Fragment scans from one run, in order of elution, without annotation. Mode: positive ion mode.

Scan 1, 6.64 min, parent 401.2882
LARGE, 25-100%:
401.288
MEDIUM, 5-25%:
373.091
SMALL, 0-5%:
82.075; 121.065; 123.040; 189.089; 199.050; 209.063; 211.030; 223.133; 229.084; 272.080; 286.076; 327.079; 328.087; 339.075; 366.651; 369.192; 374.100; 375.055; 385.264; 399.280

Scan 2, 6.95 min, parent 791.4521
LARGE, 25-100%:
277.136; 534.295; 534.797
MEDIUM, 5-25%:
131.000; 292.194; 317.179; 535.297; 535.793; 788.502; 789.491
SMALL, 0-5%:
81.069; 147.032; 156.034; 223.094; 251.132; 278.135; 293.056; 335.197; 395.130; 534.234; 553.269; 789.419

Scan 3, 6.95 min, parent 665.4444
LARGE, 25-100%:
665.446
SMALL, 0-5%:
112.993; 163.150; 261.150; 268.130; 277.140; 289.217; 345.228; 403.238; 411.104; 441.118; 451.194; 461.191; 465.244; 469.112; 534.288; 534.793; 535.307; 654.738; 663.347; 663.382; 663.418

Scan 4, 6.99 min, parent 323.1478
LARGE, 25-100%:
281.080; 323.148
MEDIUM, 5-25%:
241.052; 282.080; 285.119; 299.094
SMALL, 0-5%:
83.048; 110.037; 131.004; 181.064; 191.180; 211.074; 213.053; 229.083; 239.066; 264.092; 271.098; 278.170; 285.064; 297.106; 305.284; 321.205

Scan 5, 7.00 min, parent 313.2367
LARGE, 25-100%:
313.236
SMALL, 0-5%:
85.028; 85.104; 141.000; 146.071; 149.060; 155.114; 157.063; 185.023; 188.046; 190.982; 203.038; 213.060; 221.065; 229.090; 231.065; 257.089; 260.068; 271.092; 271.193; 287.163; 303.051

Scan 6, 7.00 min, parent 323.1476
LARGE, 25-100%:
281.080; 323.149
MEDIUM, 5-25%:
239.062; 282.080; 321.213
SMALL, 0-5%:
135.119; 149.052; 153.126; 159.119; 163.061; 167.040; 177.028; 209.077; 219.179; 265.054; 265.109; 276.038; 284.080; 296.134; 299.091; 302.079; 311.075

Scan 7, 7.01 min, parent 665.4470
LARGE, 25-100%:
665.443
SMALL, 0-5%:
83.049; 123.116; 135.112; 305.120; 315.192; 332.149; 334.061; 336.106; 345.226; 349.036; 383.190; 396.195; 411.124; 428.095; 441.113; 465.203; 470.179; 506.147; 511.247; 521.272; 663.411

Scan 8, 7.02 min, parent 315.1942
LARGE, 25-100%:
313.237; 315.195
SMALL, 0-5%:
85.104; 91.053; 95.083; 113.061; 147.092; 159.106; 160.039; 185.078; 185.169; 196.058; 201.088; 258.042; 259.087; 277.078; 281.224; 281.954; 286.072; 297.195; 298.068; 302.163

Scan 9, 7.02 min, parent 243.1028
LARGE, 25-100%:
131.049; 189.055; 243.103
MEDIUM, 5-25%:
132.051; 159.045; 173.059; 175.038; 177.055; 187.043; 190.058; 201.055; 203.071; 213.092
SMALL, 0-5%:
128.062; 160.046; 167.086; 185.063; 213.056; 215.070; 215.107; 228.076; 229.083

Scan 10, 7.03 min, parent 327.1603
LARGE, 25-100%:
239.072; 285.109; 327.161
MEDIUM, 5-25%:
155.086; 187.075; 217.048; 240.076; 241.049; 253.085; 255.071; 259.095; 271.100; 297.113
SMALL, 0-5%:
157.104; 175.036; 213.060; 225.094; 226.093; 227.067; 243.104; 286.120; 298.120

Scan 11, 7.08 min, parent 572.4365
LARGE, 25-100%:
125.055; 243.170; 273.239; 345.241; 346.241; 555.409; 572.442
MEDIUM, 5-25%:
123.041; 133.084; 165.054; 221.128; 229.012; 271.097; 328.161; 349.139; 359.176; 410.101; 419.136; 420.136; 552.409; 569.293; 570.270

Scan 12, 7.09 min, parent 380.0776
LARGE, 25-100%:
380.077
MEDIUM, 5-25%:
133.082; 186.051; 215.031; 217.016; 229.088; 239.155; 257.084; 313.141
SMALL, 0-5%:
161.098; 187.073; 201.090; 239.115; 258.082; 271.098; 286.091; 293.137; 323.001; 337.206; 351.170; 360.176; 360.249

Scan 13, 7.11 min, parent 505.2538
LARGE, 25-100%:
195.001; 259.095; 265.084; 281.079; 503.292; 505.257
MEDIUM, 5-25%:
149.023; 153.132; 194.973; 232.115; 251.072; 251.138; 260.097; 261.101; 267.101; 299.097; 311.258; 312.264; 366.133; 371.120; 473.177; 503.145

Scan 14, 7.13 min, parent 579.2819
LARGE, 25-100%:
349.141; 353.269; 577.395; 579.276
MEDIUM, 5-25%:
230.994; 305.205; 323.153; 341.049; 350.151; 354.271; 576.219; 577.210
SMALL, 0-5%:
128.877; 148.055; 245.114; 275.094; 283.224; 317.136; 347.203; 389.179; 468.689; 556.826

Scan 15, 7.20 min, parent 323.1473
LARGE, 25-100%:
281.080; 323.147
MEDIUM, 5-25%:
146.106; 153.130; 217.051; 259.101; 282.083; 299.093; 305.272; 321.199
SMALL, 0-5%:
140.001; 156.024; 189.007; 213.053; 214.066; 223.044; 253.087; 265.087; 271.096; 292.140; 302.115; 308.085

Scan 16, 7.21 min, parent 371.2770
LARGE, 25-100%:
371.277
MEDIUM, 5-25%:
343.082
SMALL, 0-5%:
114.115; 137.130; 145.101; 153.099; 181.090; 206.104; 214.060; 284.059; 286.070; 297.072; 299.106; 304.913; 313.100; 324.045; 340.038; 341.121; 349.051; 357.097; 358.100; 358.156

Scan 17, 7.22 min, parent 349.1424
LARGE, 25-100%:
349.146
MEDIUM, 5-25%:
82.034; 89.059; 116.948; 166.057; 176.044; 183.105; 195.062; 195.127; 213.051; 227.762; 229.094; 247.084; 259.107; 347.219; 347.264
SMALL, 0-5%:
177.117; 245.084; 245.121; 251.008; 254.027; 295.044

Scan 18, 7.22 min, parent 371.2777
LARGE, 25-100%:
371.278
MEDIUM, 5-25%:
343.080
SMALL, 0-5%:
123.117; 147.074; 166.057; 189.168; 243.063; 267.033; 279.237; 280.096; 286.071; 293.156; 308.070; 323.098; 325.074; 326.894; 332.236; 340.130; 341.133; 367.012; 369.082; 369.201

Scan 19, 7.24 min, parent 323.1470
LARGE, 25-100%:
281.079; 323.148
MEDIUM, 5-25%:
89.062; 282.082; 297.109; 305.268
SMALL, 0-5%:
107.086; 112.087; 133.099; 135.114; 159.121; 168.056; 181.062; 239.066; 239.124; 243.095; 261.130; 277.106; 281.270; 299.023; 306.279; 321.153

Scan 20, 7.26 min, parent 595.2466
LARGE, 25-100%:
282.980; 595.248
MEDIUM, 5-25%:
140.986; 182.999; 206.964; 264.968; 300.991; 302.990; 313.202; 331.217; 387.248; 440.097; 497.132; 506.215; 535.154; 559.238; 580.215; 580.734; 592.217; 592.406; 593.239; 593.400

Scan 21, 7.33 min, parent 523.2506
LARGE, 25-100%:
265.083; 523.254
MEDIUM, 5-25%:
136.931; 259.102; 266.088; 281.083
SMALL, 0-5%:
110.038; 123.040; 141.126; 181.047; 210.085; 213.055; 215.106; 262.715; 283.100; 299.085; 341.002; 449.286; 477.671; 502.858; 521.135; 521.304

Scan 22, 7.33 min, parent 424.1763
LARGE, 25-100%:
273.064; 424.176
MEDIUM, 5-25%:
231.050; 244.060; 261.234; 272.054; 274.068
SMALL, 0-5%:
109.102; 173.009; 181.087; 189.003; 190.794; 195.053; 197.044; 209.094; 230.095; 241.193; 245.223; 249.122; 373.113; 377.205; 394.120

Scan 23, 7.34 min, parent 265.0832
LARGE, 25-100%:
265.085
MEDIUM, 5-25%:
107.086; 132.001; 134.059; 159.032; 162.130; 177.054; 182.020; 218.159; 220.856; 232.112; 244.104; 247.225; 255.102; 256.103; 259.031; 263.055; 263.108

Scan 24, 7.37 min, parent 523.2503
LARGE, 25-100%:
523.251
MEDIUM, 5-25%:
251.066; 265.084; 281.077; 282.091; 293.208; 495.222
SMALL, 0-5%:
88.042; 181.051; 184.075; 202.074; 245.928; 266.089; 267.093; 283.229; 285.089; 295.103; 297.107; 317.661; 323.153; 386.122; 409.749

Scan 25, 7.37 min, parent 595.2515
LARGE, 25-100%:
593.254; 595.253
MEDIUM, 5-25%:
229.076; 271.053; 323.098; 337.237; 347.096; 349.150; 434.204; 441.109; 447.222; 450.177; 451.201; 475.132; 538.248; 571.228; 577.236; 591.412; 592.226; 592.405; 593.340; 593.390

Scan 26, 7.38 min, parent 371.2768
LARGE, 25-100%:
371.278
MEDIUM, 5-25%:
343.079
SMALL, 0-5%:
81.072; 135.079; 177.042; 183.029; 187.153; 233.229; 258.810; 261.077; 283.089; 297.070; 303.053; 321.063; 329.102; 342.091; 345.047; 347.043; 351.162; 351.267; 360.127; 369.190

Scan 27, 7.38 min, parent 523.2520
LARGE, 25-100%:
265.083; 523.251
MEDIUM, 5-25%:
85.029; 155.176; 210.084; 229.086; 251.063; 266.087; 267.102; 281.079; 407.190; 487.189
SMALL, 0-5%:
120.994; 123.043; 133.064; 134.097; 143.104; 156.108; 198.129; 387.268; 485.509; 521.215

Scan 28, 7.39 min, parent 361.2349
LARGE, 25-100%:
359.108; 361.236
MEDIUM, 5-25%:
151.076; 166.057; 168.107; 183.121; 194.132; 217.075; 249.188; 289.170; 298.091; 303.205; 321.894; 323.146; 326.072; 328.212; 329.194; 329.703; 332.047; 339.078; 341.166; 347.258

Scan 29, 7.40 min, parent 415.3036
LARGE, 25-100%:
415.303
MEDIUM, 5-25%:
389.087
SMALL, 0-5%:
93.063; 119.088; 153.021; 158.975; 159.116; 224.111; 243.065; 259.097; 286.105; 288.081; 312.024; 315.130; 328.050; 331.043; 333.167; 358.098; 364.997; 386.103; 391.154; 413.301

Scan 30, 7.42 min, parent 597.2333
LARGE, 25-100%:
273.084; 361.095; 446.185; 476.195; 520.206; 520.711; 521.218; 535.205; 535.716; 537.197; 539.324; 549.718; 550.223; 581.234; 581.720; 582.215; 588.233; 588.726; 594.337; 595.251; 595.327; 597.233

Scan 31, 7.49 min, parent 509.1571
LARGE, 25-100%:
251.066; 255.232; 265.083; 281.079; 312.291
MEDIUM, 5-25%:
107.083; 123.114; 211.065; 252.065; 267.093; 269.072; 275.076; 279.065; 280.105; 282.081; 285.070; 299.085; 313.069; 371.114; 372.120; 506.234; 507.269

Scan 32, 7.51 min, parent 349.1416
LARGE, 25-100%:
349.143
MEDIUM, 5-25%:
107.051; 111.082; 137.138; 145.123; 158.092; 163.154; 189.167; 213.060; 267.061; 270.096; 271.111; 324.122; 333.116; 337.175; 337.310
SMALL, 0-5%:
98.978; 217.925; 221.015; 237.026; 347.028; 347.252

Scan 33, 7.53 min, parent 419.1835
LARGE, 25-100%:
419.181
MEDIUM, 5-25%:
389.092
SMALL, 0-5%:
123.034; 138.104; 165.062; 203.177; 246.135; 253.070; 269.039; 274.149; 275.118; 303.057; 313.109; 333.164; 351.186; 362.134; 369.191; 390.085; 400.292; 401.122; 401.236; 417.249

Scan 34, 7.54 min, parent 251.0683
LARGE, 25-100%:
251.071
MEDIUM, 5-25%:
120.045; 123.082; 139.039; 149.129; 156.987; 166.962; 167.113; 195.064; 196.066; 196.118; 200.981; 202.962; 215.070; 219.000; 223.107; 229.065; 247.120
SMALL, 0-5%:
154.937

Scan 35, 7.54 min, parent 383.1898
LARGE, 25-100%:
175.120; 313.145; 383.188
MEDIUM, 5-25%:
130.097; 158.091; 176.126; 203.032; 215.035; 215.082; 243.121; 257.083; 258.128; 297.035; 315.151; 343.055; 345.244; 350.062; 361.195; 362.746; 363.663; 371.110; 381.187

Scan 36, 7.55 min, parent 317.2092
LARGE, 25-100%:
230.090; 269.139; 283.088; 317.213
MEDIUM, 5-25%:
90.976; 117.074; 119.085; 202.105; 210.122; 217.088; 229.046; 231.040; 232.154; 251.168; 257.060; 265.153; 273.116; 282.065; 287.036; 287.066; 305.053; 305.085

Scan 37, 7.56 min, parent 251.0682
LARGE, 25-100%:
251.068
MEDIUM, 5-25%:
84.998; 93.068; 118.918; 123.114; 130.998; 135.099; 136.934; 139.110; 154.946; 163.006; 179.105; 188.918; 209.156; 226.246; 228.996; 241.112; 246.977; 248.987

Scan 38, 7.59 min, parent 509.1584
LARGE, 25-100%:
251.068; 265.082; 281.080; 313.272
MEDIUM, 5-25%:
110.036; 239.240; 266.090; 269.077; 281.269; 282.086; 299.087; 314.273; 331.276; 332.282; 371.113; 374.164; 395.188; 395.700; 497.305; 506.222; 507.268; 507.371

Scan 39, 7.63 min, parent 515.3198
LARGE, 25-100%:
513.272; 515.322
MEDIUM, 5-25%:
81.071; 137.059; 197.077; 229.071; 243.107; 247.082; 259.099; 293.054; 294.208; 321.062; 349.169; 365.209; 367.187; 368.183; 374.162; 385.186; 486.194; 513.764
SMALL, 0-5%:
123.038; 491.094

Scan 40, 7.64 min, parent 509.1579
LARGE, 25-100%:
265.083; 281.078
MEDIUM, 5-25%:
156.032; 208.107; 245.116; 251.064; 277.972; 280.137; 282.087; 299.082; 317.166; 331.287; 335.260; 338.071; 339.292; 340.287; 359.072; 417.259; 505.982; 507.172; 507.245; 507.309

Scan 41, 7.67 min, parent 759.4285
LARGE, 25-100%:
759.430
MEDIUM, 5-25%:
465.207; 535.279; 536.290
SMALL, 0-5%:
133.065; 240.157; 249.131; 281.877; 302.105; 333.170; 397.159; 399.115; 409.268; 466.208; 495.180; 516.174; 519.291; 537.229; 581.399; 611.853; 640.192; 757.476

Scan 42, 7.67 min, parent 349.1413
LARGE, 25-100%:
349.142
MEDIUM, 5-25%:
81.072; 86.058; 90.974; 104.072; 109.104; 120.080; 137.081; 167.085; 175.040; 215.055; 223.110; 227.070; 240.146; 243.065; 245.088; 259.092; 271.104; 313.034; 330.129; 339.740; 347.250

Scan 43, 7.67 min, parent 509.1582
LARGE, 25-100%:
251.070; 265.083; 281.080; 299.093
MEDIUM, 5-25%:
119.086; 165.063; 181.057; 193.163; 229.085; 269.078; 275.151; 282.088; 289.047; 297.042; 300.090; 300.118; 335.265; 359.080; 371.107; 373.138; 506.315; 507.328

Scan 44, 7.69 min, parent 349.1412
LARGE, 25-100%:
349.145
MEDIUM, 5-25%:
81.028; 111.080; 124.050; 149.026; 157.108; 167.945; 175.040; 177.027; 194.057; 195.098; 246.081; 246.988; 251.051; 256.040; 257.096; 269.115; 278.892; 289.680; 324.040; 327.082; 332.108

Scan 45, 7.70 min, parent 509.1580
LARGE, 25-100%:
251.073; 281.081
MEDIUM, 5-25%:
131.084; 133.069; 217.113; 253.173; 259.063; 259.204; 265.087; 266.085; 282.086; 299.089; 313.139; 338.154; 360.083; 366.151; 434.306; 465.342; 474.326; 506.101; 507.181; 507.276

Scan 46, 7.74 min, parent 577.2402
LARGE, 25-100%:
349.143; 577.244
MEDIUM, 5-25%:
119.086; 212.985; 229.084; 251.064; 263.050; 314.086; 330.065; 345.095; 345.249; 346.240; 368.203; 433.661; 449.230; 515.318; 516.320; 537.254; 538.242; 547.193; 548.204; 575.353

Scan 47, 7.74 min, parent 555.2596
LARGE, 25-100%:
165.055; 237.075; 265.071; 403.137; 404.144; 553.333
MEDIUM, 5-25%:
166.059; 182.097; 209.079; 237.117; 325.084; 327.161; 355.084; 402.666; 437.650; 470.682; 473.271; 527.285; 537.277; 538.291; 552.372; 555.252

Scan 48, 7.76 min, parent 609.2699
LARGE, 25-100%:
345.062; 349.145; 375.108; 609.270
MEDIUM, 5-25%:
229.083; 301.072; 303.082; 327.053; 350.142; 360.088; 376.116; 380.189; 380.690; 447.197; 462.210; 475.206; 493.213; 539.193; 549.253; 550.251; 585.240; 607.242

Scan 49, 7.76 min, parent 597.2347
LARGE, 25-100%:
525.252; 597.236
MEDIUM, 5-25%:
272.061; 287.062; 291.155; 367.156; 389.166; 390.149; 392.206; 437.198; 449.223; 463.214; 464.218; 465.212; 475.211; 491.217; 507.239; 508.234; 526.250; 535.224; 538.221; 553.250

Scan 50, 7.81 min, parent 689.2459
LARGE, 25-100%:
602.236; 689.244
MEDIUM, 5-25%:
400.150; 401.158; 413.162; 414.166; 428.184; 429.191; 455.174; 483.166; 557.239; 558.251; 574.249; 585.229; 586.237; 587.227; 603.239; 605.243; 643.231; 645.262; 646.250; 672.246

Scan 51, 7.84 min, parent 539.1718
LARGE, 25-100%:
281.078; 282.087
MEDIUM, 5-25%:
133.065; 159.034; 165.059; 171.027; 191.103; 232.073; 283.874; 286.087; 291.169; 298.040; 299.088; 301.090; 307.000; 327.190; 330.119; 357.306; 401.137; 465.301; 510.160; 537.264

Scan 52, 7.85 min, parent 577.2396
LARGE, 25-100%:
349.140; 577.241
MEDIUM, 5-25%:
107.083; 147.079; 159.114; 166.057; 230.090; 265.254; 313.095; 314.084; 319.220; 345.096; 345.242; 350.144; 449.266; 479.202; 507.223; 537.254; 547.205; 548.204; 575.280; 575.375

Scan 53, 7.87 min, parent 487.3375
LARGE, 25-100%:
259.098; 487.338
MEDIUM, 5-25%:
184.991; 185.129; 189.053; 230.093; 243.104; 245.102; 260.102; 269.119; 274.086; 281.088; 311.137; 371.171; 386.127; 440.689; 471.312; 485.262; 485.317
SMALL, 0-5%:
79.052; 121.077; 134.106

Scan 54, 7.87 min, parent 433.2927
LARGE, 25-100%:
433.289
MEDIUM, 5-25%:
169.031; 229.084; 258.071; 288.084; 302.222; 308.187; 322.116; 349.167; 369.237; 370.244; 387.245; 399.658; 413.097; 415.281; 422.243; 422.741; 431.317
SMALL, 0-5%:
221.181; 258.990; 318.057; 367.172

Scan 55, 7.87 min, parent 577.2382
LARGE, 25-100%:
270.077; 346.239; 349.142; 577.244
MEDIUM, 5-25%:
106.072; 163.146; 189.087; 200.129; 226.959; 235.165; 243.169; 255.064; 281.091; 321.158; 345.237; 350.144; 351.255; 507.193; 537.248; 547.176; 562.228; 575.309

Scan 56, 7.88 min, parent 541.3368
LARGE, 25-100%:
281.080; 541.333
MEDIUM, 5-25%:
159.113; 165.055; 237.104; 282.084; 283.078; 299.088; 313.041; 331.051; 375.144; 405.111
SMALL, 0-5%:
123.016; 176.926; 243.100; 303.183; 311.103; 339.021; 341.154; 372.080; 538.294; 539.390

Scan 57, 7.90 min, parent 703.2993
LARGE, 25-100%:
701.462; 703.295
MEDIUM, 5-25%:
409.199; 424.224; 493.220; 497.214; 497.257; 555.260; 579.220; 584.261; 585.266; 625.257; 685.293; 686.294
SMALL, 0-5%:
389.138; 407.249; 482.232; 499.258; 524.241; 527.239; 639.245; 701.283

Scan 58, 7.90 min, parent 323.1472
LARGE, 25-100%:
281.077; 323.146
MEDIUM, 5-25%:
229.085; 299.090
SMALL, 0-5%:
91.056; 93.075; 96.051; 155.082; 171.123; 175.034; 179.116; 219.126; 238.042; 239.070; 264.177; 282.085; 285.113; 290.086; 297.107; 303.166; 306.916; 321.127

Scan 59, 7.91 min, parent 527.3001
LARGE, 25-100%:
527.304
MEDIUM, 5-25%:
82.946; 84.088; 122.105; 265.079; 266.086; 266.948; 267.103; 268.939; 281.080; 282.086; 283.135; 325.181; 329.030; 375.115; 401.047; 407.127; 446.954; 479.107; 524.333; 525.306; 525.366

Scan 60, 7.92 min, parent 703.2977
LARGE, 25-100%:
685.288; 701.461; 703.299
MEDIUM, 5-25%:
145.103; 365.172; 407.242; 409.207; 413.123; 424.224; 429.203; 480.249; 497.251; 527.234; 543.346; 553.207; 555.261; 584.257; 625.254; 639.223; 643.264; 657.214; 686.290

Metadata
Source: Citrus sinensis
Acquired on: maXis 4G
Preparation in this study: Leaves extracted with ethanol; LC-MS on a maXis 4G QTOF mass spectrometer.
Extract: ethanol
Method: maXis 4G LC-MS
Material: leaf
Data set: UCR citrus survivor study orchard samples 2018
